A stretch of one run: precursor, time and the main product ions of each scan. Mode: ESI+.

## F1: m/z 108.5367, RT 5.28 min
87.0051 ... 41
95.5124 ... 52
98.5129 ... 100
98.8477 ... 20
99.3404 ... 14
99.5288 ... 49
100.1764 ... 14

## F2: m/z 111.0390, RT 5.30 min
88.0222 ... 42
90.5259 ... 48
98.3759 ... 29
98.5114 ... 100
98.5938 ... 48
98.7647 ... 41
99.0118 ... 35
99.5318 ... 60
107.5148 ... 43
108.5396 ... 51

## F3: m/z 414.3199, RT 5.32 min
107.0844 ... 16
116.0015 ... 16
218.9126 ... 14
219.0685 ... 12
331.2129 ... 11
364.1266 ... 13
369.9804 ... 12
375.0912 ... 13
385.1370 ... 13
414.3222 ... 100

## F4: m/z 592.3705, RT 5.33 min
125.0573 ... 93
125.0973 ... 79
194.9527 ... 100
209.0724 ... 90
245.1875 ... 77
287.1626 ... 82
317.2073 ... 90
399.2383 ... 75
493.3473 ... 73
570.1786 ... 77

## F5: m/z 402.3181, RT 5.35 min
145.0469 ... 16
277.1812 ... 15
305.1342 ... 18
331.0140 ... 16
345.6726 ... 15
385.1449 ... 15
386.2693 ... 19
387.2585 ... 15
399.2940 ... 16
402.3203 ... 100

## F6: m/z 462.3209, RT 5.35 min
167.1081 ... 55
187.1523 ... 46
279.1805 ... 52
283.1740 ... 47
290.2475 ... 44
353.1304 ... 47
393.3031 ... 100
394.3180 ... 83
445.9891 ... 42
462.3178 ... 40

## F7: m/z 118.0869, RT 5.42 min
117.0531 ... 19
117.8265 ... 8
118.0338 ... 24
118.0868 ... 100
118.3579 ... 6
118.4639 ... 10

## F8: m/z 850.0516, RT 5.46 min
185.0909 ... 27
270.9445 ... 26
503.1534 ... 26
509.3482 ... 25
524.7167 ... 27
673.2343 ... 24
685.0825 ... 29
801.2213 ... 32
808.0018 ... 100
850.0430 ... 53

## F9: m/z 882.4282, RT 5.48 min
101.0517 ... 27
217.0897 ... 27
217.1131 ... 22
433.2082 ... 33
467.1538 ... 23
769.1871 ... 22
865.3983 ... 45
866.4034 ... 24
869.3598 ... 25
882.4270 ... 100

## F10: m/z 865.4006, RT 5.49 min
140.0730 ... 55
177.1138 ... 51
199.0851 ... 48
319.2426 ... 43
325.1158 ... 44
441.8254 ... 45
641.0905 ... 50
756.3672 ... 65
862.0776 ... 50
865.3881 ... 100

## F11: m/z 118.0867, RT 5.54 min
107.5127 ... 9
118.0861 ... 100

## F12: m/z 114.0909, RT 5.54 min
96.0806 ... 21
97.0632 ... 20
114.0937 ... 100

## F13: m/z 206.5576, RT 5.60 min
105.0356 ... 77
161.9902 ... 16
179.0026 ... 92
180.9361 ... 55
195.0511 ... 60
195.9450 ... 40
196.9006 ... 36
197.0107 ... 39
204.0544 ... 100

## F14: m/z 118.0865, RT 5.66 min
77.9717 ... 12
118.0857 ... 100

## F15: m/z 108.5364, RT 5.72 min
77.2973 ... 5
98.0253 ... 48
98.5135 ... 100
98.5811 ... 22
98.6389 ... 18
98.6818 ... 12

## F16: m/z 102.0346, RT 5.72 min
79.0197 ... 26
84.9607 ... 37
88.0233 ... 100
97.0281 ... 18

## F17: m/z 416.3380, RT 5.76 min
107.0906 ... 38
143.0984 ... 42
151.0976 ... 38
241.1483 ... 48
296.2510 ... 35
321.3170 ... 36
339.2621 ... 36
372.6888 ... 39
382.2050 ... 35
416.3355 ... 100

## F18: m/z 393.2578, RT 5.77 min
95.0877 ... 42
99.0396 ... 37
130.0866 ... 35
149.0252 ... 42
231.9669 ... 49
253.1293 ... 39
297.2403 ... 42
298.2446 ... 100
330.1790 ... 40
335.2106 ... 41

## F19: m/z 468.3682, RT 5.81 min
119.0032 ... 24
127.1139 ... 27
174.1526 ... 22
281.8373 ... 24
306.1697 ... 23
381.1546 ... 22
398.8332 ... 22
399.1778 ... 26
428.2466 ... 25
468.3650 ... 100

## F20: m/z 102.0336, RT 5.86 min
79.0179 ... 29
88.0222 ... 62
97.0280 ... 100
100.0392 ... 29

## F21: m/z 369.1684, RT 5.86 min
101.0578 ... 32
142.9368 ... 100
187.1413 ... 39
211.2020 ... 31
215.1085 ... 34
219.0538 ... 49
268.2617 ... 35
328.1988 ... 37
351.2053 ... 44
369.1682 ... 56

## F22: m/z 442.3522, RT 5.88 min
99.0455 ... 15
115.0784 ... 20
238.8999 ... 21
301.2675 ... 18
363.2583 ... 23
372.1669 ... 16
382.0610 ... 18
423.2097 ... 17
437.1746 ... 17
442.3510 ... 100

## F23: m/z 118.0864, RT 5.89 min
118.0876 ... 100
118.1136 ... 21
118.1741 ... 7

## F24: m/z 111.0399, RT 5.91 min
87.0086 ... 71
87.1051 ... 18
96.0065 ... 46
97.0279 ... 100
99.0168 ... 94

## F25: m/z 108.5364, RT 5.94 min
90.9443 ... 22
98.1256 ... 21
98.5117 ... 100
100.3176 ... 18
108.5395 ... 34

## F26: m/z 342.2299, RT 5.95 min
99.1246 ... 20
109.1202 ... 37
127.1559 ... 51
163.1053 ... 33
223.1684 ... 27
240.2290 ... 36
245.2471 ... 100
246.2531 ... 34
322.2368 ... 32
327.1945 ... 32

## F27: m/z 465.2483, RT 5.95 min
103.0358 ... 11
113.1353 ... 12
205.0617 ... 13
288.0789 ... 11
301.1941 ... 13
361.1832 ... 13
385.2926 ... 100
386.2977 ... 21
387.2875 ... 11
463.2905 ... 12

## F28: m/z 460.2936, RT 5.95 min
125.0661 ... 28
179.0716 ... 29
269.1642 ... 24
318.2453 ... 28
363.3091 ... 100
363.3680 ... 24
364.3174 ... 68
372.7883 ... 24
380.3385 ... 52
413.2210 ... 24

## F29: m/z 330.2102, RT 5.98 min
149.0625 ... 100
231.2287 ... 53
232.2351 ... 50
241.2039 ... 48
253.2053 ... 57
267.2273 ... 41
277.2474 ... 42
295.1776 ... 50
313.1739 ... 40
315.1465 ... 42

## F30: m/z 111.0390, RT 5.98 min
77.9998 ... 63
79.0232 ... 65
87.0050 ... 76
88.0198 ... 77
97.0300 ... 55
98.9664 ... 63
99.0159 ... 100
99.0534 ... 37
109.0207 ... 67

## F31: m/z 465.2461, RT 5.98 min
166.0919 ... 32
172.0160 ... 27
187.0272 ... 26
210.1488 ... 25
239.1244 ... 25
333.0534 ... 28
385.1449 ... 28
385.2891 ... 100
386.2862 ... 44
456.2279 ... 28

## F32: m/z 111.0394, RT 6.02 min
84.6898 ... 11
88.0260 ... 40
89.4473 ... 19
98.5081 ... 100
99.5198 ... 30
99.8028 ... 52
100.4831 ... 17
107.5087 ... 59

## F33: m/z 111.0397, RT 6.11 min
74.9765 ... 82
88.0227 ... 91
91.0285 ... 100
92.0778 ... 21
99.0121 ... 74
99.9477 ... 56
100.0372 ... 62
102.0314 ... 56
109.0331 ... 65

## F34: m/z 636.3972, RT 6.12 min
89.0623 ... 34
135.1203 ... 26
147.0901 ... 25
175.0931 ... 33
177.1054 ... 28
306.2915 ... 25
448.2420 ... 26
539.4166 ... 58
556.4385 ... 100
557.4471 ... 59

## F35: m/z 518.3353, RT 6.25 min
177.1145 ... 42
201.1125 ... 21
271.2621 ... 22
355.2851 ... 24
421.3513 ... 100
438.3818 ... 65
439.3784 ... 46
507.4970 ... 25
508.0123 ... 28
518.3410 ... 21

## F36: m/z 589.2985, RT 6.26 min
189.1208 ... 24
211.2018 ... 28
235.8035 ... 29
257.0089 ... 23
265.0995 ... 23
271.2490 ... 23
365.1385 ... 27
509.3349 ... 29
519.1714 ... 30
589.2974 ... 100

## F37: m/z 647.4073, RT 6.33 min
133.0875 ... 52
145.0643 ... 26
177.1192 ... 30
199.1498 ... 24
275.1429 ... 24
292.8835 ... 25
550.0757 ... 30
570.4488 ... 96
629.4019 ... 28
647.4091 ... 100

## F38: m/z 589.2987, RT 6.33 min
125.0996 ... 14
171.1046 ... 14
189.0909 ... 13
207.1882 ... 16
244.1335 ... 14
284.1751 ... 13
469.3507 ... 23
539.2667 ... 17
541.3314 ... 17
589.2980 ... 100

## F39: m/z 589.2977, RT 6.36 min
174.0347 ... 20
177.1077 ... 19
203.0684 ... 20
275.1990 ... 20
297.2099 ... 27
311.2099 ... 18
389.0837 ... 18
509.4010 ... 18
557.0588 ... 17
589.2968 ... 100

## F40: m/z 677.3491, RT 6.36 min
319.2961 ... 10
337.1030 ... 13
347.1784 ... 9
365.1352 ... 32
366.1403 ... 8
557.4028 ... 8
558.4081 ... 9
589.9276 ... 9
600.4664 ... 13
677.3538 ... 100

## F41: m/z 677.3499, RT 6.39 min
89.0566 ... 11
192.0547 ... 7
225.1657 ... 8
237.0783 ... 7
415.2970 ... 9
457.2517 ... 8
557.4008 ... 14
558.4058 ... 14
576.4279 ... 8
677.3511 ... 100

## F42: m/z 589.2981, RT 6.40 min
124.9906 ... 18
188.0971 ... 17
195.1277 ... 15
239.0848 ... 15
297.2201 ... 18
393.0147 ... 16
433.1853 ... 15
469.3491 ... 32
510.3986 ... 23
589.2953 ... 100

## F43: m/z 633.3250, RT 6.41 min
199.1301 ... 7
265.1047 ... 7
303.1927 ... 8
309.1198 ... 6
442.2977 ... 6
450.1508 ... 7
513.3740 ... 17
530.4616 ... 7
575.3885 ... 6
633.3239 ... 100

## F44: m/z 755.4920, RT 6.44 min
127.1513 ... 17
133.0863 ... 18
177.1126 ... 26
245.8916 ... 17
287.0948 ... 20
641.4796 ... 25
642.4962 ... 22
658.5063 ... 100
659.5149 ... 34
663.4572 ... 32

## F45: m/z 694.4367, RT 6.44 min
117.0875 ... 32
133.0840 ... 43
139.0445 ... 37
177.1112 ... 55
287.1722 ... 34
371.1676 ... 45
395.4502 ... 41
597.4499 ... 47
614.4846 ... 100
615.4892 ... 49

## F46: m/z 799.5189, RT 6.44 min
89.0661 ... 33
133.0856 ... 40
178.1197 ... 25
347.2082 ... 28
507.8470 ... 29
702.5358 ... 100
703.5379 ... 45
704.5513 ... 34
705.5845 ... 25
707.4885 ... 31

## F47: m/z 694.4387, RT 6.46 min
117.0940 ... 43
133.0865 ... 62
177.1106 ... 66
317.9088 ... 47
597.4500 ... 44
614.4800 ... 100
614.6078 ... 44
615.4850 ... 50
616.5363 ... 61
669.9022 ... 44

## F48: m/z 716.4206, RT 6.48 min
133.0841 ... 10
177.1140 ... 5
222.1956 ... 5
256.2353 ... 6
325.1736 ... 5
368.2657 ... 6
615.4803 ... 6
619.4382 ... 100
620.4437 ... 61
621.4453 ... 13

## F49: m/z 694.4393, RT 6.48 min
177.1140 ... 71
315.2867 ... 54
353.2089 ... 65
395.1771 ... 48
600.4688 ... 79
614.4755 ... 100
615.4799 ... 65
615.5198 ... 72
619.4421 ... 53
652.3497 ... 49

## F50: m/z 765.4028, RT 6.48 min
184.0783 ... 13
256.1812 ... 13
395.1797 ... 49
645.4462 ... 25
663.4737 ... 13
664.4594 ... 20
686.5203 ... 13
723.7542 ... 16
762.3391 ... 20
765.3997 ... 100

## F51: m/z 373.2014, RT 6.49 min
201.0818 ... 29
261.2226 ... 36
268.2585 ... 49
268.2976 ... 29
285.1277 ... 35
287.0779 ... 47
345.9980 ... 29
349.2746 ... 38
371.2780 ... 27
373.2055 ... 100

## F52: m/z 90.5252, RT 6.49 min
88.0223 ... 100

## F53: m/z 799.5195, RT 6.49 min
427.2232 ... 19
435.2733 ... 20
641.2976 ... 19
685.5156 ... 20
702.5352 ... 100
703.5461 ... 42
707.4937 ... 32
756.9422 ... 19
779.4050 ... 20
782.4852 ... 32

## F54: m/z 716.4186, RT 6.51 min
118.0769 ... 12
133.0860 ... 13
155.0971 ... 13
175.0800 ... 13
199.1161 ... 14
221.1330 ... 14
373.2049 ... 13
619.4405 ... 100
620.4492 ... 37
633.6432 ... 13

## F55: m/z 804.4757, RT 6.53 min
213.1248 ... 34
217.1984 ... 24
360.0905 ... 21
396.1742 ... 22
457.2096 ... 21
526.2671 ... 21
707.4957 ... 100
708.4900 ... 81
709.4968 ... 40
791.4952 ... 25

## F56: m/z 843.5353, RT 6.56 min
223.1361 ... 50
265.0288 ... 50
483.3519 ... 53
513.3636 ... 67
571.0292 ... 57
624.3354 ... 60
691.3890 ... 62
748.5778 ... 80
804.5350 ... 61
841.5425 ... 100

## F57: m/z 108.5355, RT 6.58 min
98.0116 ... 43
98.5093 ... 100

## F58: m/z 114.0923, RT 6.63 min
113.3619 ... 17
114.0905 ... 100
114.4461 ... 12

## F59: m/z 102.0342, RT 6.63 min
88.0232 ... 100
97.0310 ... 52
98.0234 ... 42

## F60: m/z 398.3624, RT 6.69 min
223.1033 ... 35
254.2186 ... 36
291.2325 ... 39
307.6815 ... 44
309.2778 ... 55
310.2820 ... 42
341.2024 ... 35
381.3506 ... 37
396.2452 ... 35
398.3672 ... 100

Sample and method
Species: Homo sapiens
MS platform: maXis
Time: week 1.5
Clinical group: healthy
Material: skin swab, Armpit
Method: C18 positive ESI, maXis Q-TOF
Treatment: no beauty products
Title: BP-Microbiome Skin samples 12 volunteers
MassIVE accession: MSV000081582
